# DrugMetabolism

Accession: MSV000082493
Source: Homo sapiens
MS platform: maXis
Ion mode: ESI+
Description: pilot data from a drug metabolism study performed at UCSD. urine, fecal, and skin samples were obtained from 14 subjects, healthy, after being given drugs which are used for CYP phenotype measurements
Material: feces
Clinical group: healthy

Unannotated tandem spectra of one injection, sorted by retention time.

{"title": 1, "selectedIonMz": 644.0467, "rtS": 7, "peaks": [[264.0174,19],[316.9778,24],[366.8409,24],[434.8753,38],[450.8936,19],[466.8571,24],[484.8107,31],[494.8619,21],[528.7480,29],[536.4302,23],[538.0101,25],[544.3146,25],[545.9727,30],[551.2881,42],[602.0432,20],[641.0016,100],[641.6763,30]]}

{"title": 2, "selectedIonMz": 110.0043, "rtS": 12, "peaks": [[81.9827,4],[82.0082,55],[83.0084,4],[86.9637,3],[86.9879,41],[87.9907,12],[96.9841,17],[97.9875,4],[100.0206,100],[100.0710,4],[101.0239,9],[104.9986,60],[105.9849,5],[106.0007,7],[106.0678,9],[110.0044,77]]}

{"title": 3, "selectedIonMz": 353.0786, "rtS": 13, "peaks": [[109.0209,8],[122.9178,8],[166.0289,8],[181.0157,8],[196.9886,10],[217.1346,8],[219.0209,8],[225.9781,9],[231.0477,11],[234.9574,19],[236.9061,8],[242.0547,8],[244.0501,9],[246.0217,8],[248.0595,9],[248.9560,15],[249.0307,10],[262.9716,9],[265.0747,11],[271.0137,8],[271.9671,10],[272.0643,31],[273.0756,9],[281.0800,13],[286.9860,8],[306.0880,9],[315.9951,11],[326.0208,10],[335.1806,8],[337.0191,8],[344.0543,11],[344.1671,8],[347.0539,8],[348.9419,14],[351.1913,15],[353.0773,100]]}

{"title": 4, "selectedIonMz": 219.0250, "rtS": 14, "peaks": [[84.0716,2],[88.9641,3],[95.0566,2],[125.0156,2],[127.0322,2],[130.0458,3],[130.0817,4],[131.0133,3],[134.9892,4],[138.0494,2],[143.0278,2],[143.0789,2],[147.0075,2],[152.0203,3],[156.0813,2],[157.1260,3],[161.0320,3],[161.9995,2],[165.0058,3],[167.0151,2],[172.9390,2],[182.0273,3],[184.0484,3],[188.1019,2],[189.0048,3],[190.0277,3],[191.0386,11],[192.1064,3],[195.0148,3],[196.1177,3],[200.0765,2],[201.0850,2],[201.1170,4],[202.1054,3],[209.0520,11],[219.0251,100]]}

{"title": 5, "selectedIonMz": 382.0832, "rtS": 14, "peaks": [[200.0426,5],[201.0478,2],[203.0510,100],[204.0530,3],[219.0223,4],[263.0604,2],[290.0713,3],[382.0834,20]]}

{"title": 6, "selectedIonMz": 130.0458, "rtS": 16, "peaks": [[84.0403,15],[84.0764,100],[102.0072,8],[102.9676,9],[109.0232,20],[112.0813,9],[114.0900,28],[130.0460,41]]}

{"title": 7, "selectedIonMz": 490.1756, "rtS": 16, "peaks": [[84.0391,4],[91.0339,5],[130.0486,13],[134.0365,4],[148.0580,100],[149.0578,12],[161.0973,4],[163.0571,17],[164.0605,3],[176.0919,5],[179.0531,3],[211.9712,5],[224.0487,4],[229.0519,4],[229.9899,3],[238.0357,3],[266.9329,4],[275.0171,7],[295.0145,3],[307.0735,4],[310.0612,4],[315.2848,4],[320.0792,7],[322.0471,6],[338.1976,6],[353.0892,11],[362.0948,5],[377.0170,4],[394.1820,3],[395.0428,5],[407.1058,3],[418.0929,4],[431.0623,4],[470.1512,3],[487.7973,3],[488.2026,5]]}

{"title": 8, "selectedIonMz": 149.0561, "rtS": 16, "peaks": [[84.0088,3],[84.0382,31],[84.9533,6],[88.0370,10],[89.0371,4],[98.0865,4],[102.0503,39],[103.0577,5],[106.9864,4],[113.0173,3],[128.0104,3],[130.0459,66],[131.0499,16],[133.0262,4],[139.0381,6],[149.0568,100]]}

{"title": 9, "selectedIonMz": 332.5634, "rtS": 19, "peaks": [[97.0234,11],[123.0518,72],[136.0596,19],[137.0568,5],[147.0747,6],[149.0576,100],[150.0556,7],[151.0614,6],[156.0798,8],[157.0978,5],[162.0504,5],[163.1644,7],[177.0087,6],[185.0419,6],[187.0185,5],[188.1006,6],[194.0938,5],[222.9914,8],[223.0677,5],[226.0754,10],[228.0694,5],[232.0791,4],[232.8608,6],[248.9005,5],[250.0411,10],[263.9464,7],[270.9012,7],[284.8871,7],[295.0888,6],[295.1375,4],[301.1467,12],[306.8817,6],[309.1691,6],[316.1096,6],[316.1536,8],[317.0524,6]]}

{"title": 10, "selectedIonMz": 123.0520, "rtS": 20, "peaks": [[104.0006,6],[107.9591,4],[112.0288,11],[113.0184,5],[123.0529,100]]}

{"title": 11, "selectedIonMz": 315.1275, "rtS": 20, "peaks": [[105.0269,7],[136.1099,4],[141.0554,6],[145.0036,6],[149.0566,100],[149.8345,4],[156.9817,4],[169.1027,5],[185.0387,3],[187.0529,4],[187.1037,5],[188.1064,5],[190.9604,6],[191.0094,7],[218.0150,6],[226.0309,5],[245.0206,6],[249.9516,4],[273.8766,5],[277.0329,6],[278.0577,8],[278.9814,4],[292.9351,6],[296.1446,6],[313.0956,5],[313.1581,4]]}

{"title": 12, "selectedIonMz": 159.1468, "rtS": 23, "peaks": [[86.0524,6],[86.0923,8],[98.9790,5],[100.0091,6],[106.9851,20],[124.9984,15],[126.0076,5],[128.0206,4],[128.9455,4],[135.9444,4],[148.0353,7],[152.9906,15],[159.1450,100]]}

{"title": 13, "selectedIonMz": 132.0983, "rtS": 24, "peaks": [[86.0904,100],[87.0970,10],[103.9814,5],[126.9937,4],[132.0980,89]]}

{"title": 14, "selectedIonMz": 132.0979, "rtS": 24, "peaks": [[84.9561,7],[86.0914,100],[111.0020,6],[124.9657,9],[132.0995,51]]}

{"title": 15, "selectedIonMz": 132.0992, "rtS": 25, "peaks": [[86.0911,100],[87.0938,7],[104.0018,8],[115.0676,6],[132.0988,97]]}

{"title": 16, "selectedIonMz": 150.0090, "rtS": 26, "peaks": [[89.0544,23],[105.0309,44],[130.9641,24],[131.9784,18],[133.1026,20],[150.0114,100]]}

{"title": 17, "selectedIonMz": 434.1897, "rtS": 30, "peaks": [[174.0164,9],[201.0703,9],[217.0481,6],[218.0856,5],[243.0235,11],[266.1054,5],[281.9853,9],[287.0512,7],[306.1265,6],[317.0058,7],[334.0035,8],[341.9513,6],[346.8302,7],[362.8019,6],[404.8919,6],[434.1860,100]]}

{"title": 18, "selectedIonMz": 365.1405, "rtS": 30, "peaks": [[128.0648,6],[185.0448,7],[234.0647,7],[250.0359,5],[254.9716,8],[315.8695,5],[323.9396,7],[330.9227,5],[331.9553,11],[342.8857,5],[363.1254,5],[363.1535,6],[363.3181,6],[365.1352,100]]}

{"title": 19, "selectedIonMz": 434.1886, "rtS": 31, "peaks": [[103.0707,6],[157.0815,6],[191.0723,5],[201.0650,6],[235.1296,7],[240.1783,4],[263.8475,7],[273.1045,6],[286.9546,5],[289.1658,5],[291.0261,7],[292.1179,7],[297.9347,5],[312.8962,4],[313.2202,6],[320.0008,5],[332.9391,7],[334.9426,10],[334.9895,8],[345.6937,9],[349.0341,5],[353.8745,5],[358.9427,4],[363.4219,4],[374.1903,4],[388.1856,5],[407.2525,11],[415.1286,6],[416.9517,7],[417.1381,6],[431.0749,4],[434.1912,100]]}

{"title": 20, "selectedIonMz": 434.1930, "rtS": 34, "peaks": [[155.0293,8],[184.0906,12],[203.0837,9],[272.1384,7],[289.1645,5],[323.1499,9],[344.0190,6],[347.6682,8],[352.2224,10],[353.0761,6],[374.1137,7],[384.2310,15],[390.8421,7],[408.9469,6],[410.8811,8],[412.9031,6],[434.1893,100]]}

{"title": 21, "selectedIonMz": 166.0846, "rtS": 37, "peaks": [[84.9548,12],[105.0278,7],[115.9903,5],[118.9378,6],[120.0775,100],[136.9459,5],[144.0602,8],[152.0399,10],[162.0033,5],[166.0857,77]]}

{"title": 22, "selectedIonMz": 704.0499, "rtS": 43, "peaks": [[169.0900,6],[366.1295,5],[422.9043,12],[475.7974,6],[484.0276,6],[504.7715,5],[530.7433,9],[537.8471,6],[544.2362,6],[559.1748,7],[583.0172,6],[601.1034,5],[605.8025,5],[622.9841,6],[644.0088,100],[645.0151,25],[645.9841,5],[646.0157,6],[662.0374,5],[685.9675,5],[701.1862,8]]}

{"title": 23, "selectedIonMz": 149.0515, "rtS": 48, "peaks": [[84.9493,59],[91.0532,100],[131.0815,65]]}

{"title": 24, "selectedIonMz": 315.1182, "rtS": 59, "peaks": [[105.0319,11],[147.1118,6],[149.0563,100],[151.0661,13],[159.0158,4],[186.0741,6],[205.0418,7],[213.9314,6],[235.1945,7],[279.1569,6],[287.9768,6],[290.1217,6],[302.9952,8]]}

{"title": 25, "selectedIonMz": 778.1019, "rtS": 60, "peaks": [[157.0813,100],[158.0885,15],[223.0850,11],[233.0639,7],[294.8261,7],[424.9202,7],[531.9678,6],[556.7981,8],[572.4155,8],[590.4951,8],[602.8792,5],[616.7145,6],[641.0569,9],[644.0191,12],[651.6728,7],[659.7743,8],[662.6659,8],[672.7352,7],[719.8309,5],[736.3180,6],[739.9835,9]]}

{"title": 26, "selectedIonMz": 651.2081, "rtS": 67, "peaks": [[83.0175,7],[192.8913,7],[249.9386,6],[333.2063,7],[337.1035,100],[338.1072,22],[410.8036,6],[476.7464,5],[523.8849,8],[543.2546,8],[547.4916,6],[560.7869,6],[563.8750,7],[589.0477,10],[622.0214,5],[644.0095,7]]}

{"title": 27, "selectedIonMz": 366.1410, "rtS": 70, "peaks": [[185.0946,18],[219.8974,22],[245.0761,18],[280.9562,22],[286.9213,19],[297.2860,19],[307.1392,21],[325.0883,24],[340.9557,18],[364.1902,13],[366.1364,100]]}

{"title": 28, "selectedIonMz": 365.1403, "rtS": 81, "peaks": [[196.9151,4],[239.0862,5],[244.9223,5],[256.9228,4],[293.9002,5],[306.8492,7],[315.8936,9],[320.8313,4],[322.9290,11],[324.8804,4],[339.2254,4],[341.9919,4],[347.8850,5],[357.2328,6],[358.2173,4],[365.1385,100]]}

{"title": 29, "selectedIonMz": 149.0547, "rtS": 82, "peaks": [[112.0215,4],[113.0203,4],[121.0248,5],[130.9635,10],[149.0560,100]]}

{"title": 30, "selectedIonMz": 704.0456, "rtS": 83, "peaks": [[115.0265,3],[365.1238,3],[390.0130,3],[480.7946,3],[486.7489,4],[519.8212,3],[531.4094,5],[558.1184,4],[562.0317,6],[562.9959,4],[568.8370,3],[571.7278,3],[573.8891,5],[602.0280,6],[603.0319,3],[604.7768,4],[607.7213,2],[609.4219,3],[622.0092,4],[623.6850,3],[643.8619,5],[644.0099,100],[644.0894,3],[645.0178,15],[646.0372,2],[660.1588,4]]}
